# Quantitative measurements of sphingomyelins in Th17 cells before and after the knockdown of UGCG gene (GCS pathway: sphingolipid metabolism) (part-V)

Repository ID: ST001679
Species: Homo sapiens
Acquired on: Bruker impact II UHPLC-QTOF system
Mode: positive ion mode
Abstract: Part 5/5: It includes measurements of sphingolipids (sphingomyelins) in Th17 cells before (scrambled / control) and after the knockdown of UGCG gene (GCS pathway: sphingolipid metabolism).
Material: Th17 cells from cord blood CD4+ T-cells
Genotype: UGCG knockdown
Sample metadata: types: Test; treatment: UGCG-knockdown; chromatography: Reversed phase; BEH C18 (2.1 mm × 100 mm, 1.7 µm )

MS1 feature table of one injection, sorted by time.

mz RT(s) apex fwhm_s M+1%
835.583 468 9.4e2 7 -
283.173 468 8.4e2 21 -
794.719 468 7.8e2 4 -
577.516 468 7.4e2 3 -
790.687 468 5.0e3 7 56
305.230 468 3.6e3 120 -
795.642 468 2.2e3 7 58
842.705 468 1.4e3 12 -
780.697 468 1.3e3 5 68
812.568 468 1.1e3 8 -
679.517 468 9.2e2 7 -
691.487 469 1.2e3 23 -
412.304 469 7.2e2 4 -
996.320 469 1.7e3 3 56
995.321 469 1.6e3 4 -
994.322 469 1.6e3 5 -
836.591 469 9.5e2 18 -
760.458 469 8.1e2 35 -
901.641 470 3.0e3 4 67
885.668 470 2.5e3 4 58
843.726 470 1.6e3 6 41
607.958 470 1.2e3 11 63
1023.500 470 9.1e2 2 -
774.561 470 9.0e2 7 66
708.503 470 7.2e2 14 -
694.462 470 7.2e2 14 -
601.468 470 6.8e2 11 -
463.308 470 1.6e3 3 47
880.713 470 1.6e3 4 65
452.392 470 1.6e3 496 -
754.684 470 1.4e3 4 47
1025.499 470 1.2e3 3 -
649.512 470 7.2e2 15 -
513.320 470 7.2e2 6 -
798.562 471 1.6e3 5 68
753.672 471 1.1e3 10 -
614.604 471 8.4e2 3 -
214.250 471 8.0e2 9 -
1062.858 471 7.7e2 2 -
499.312 471 7.6e2 6 -
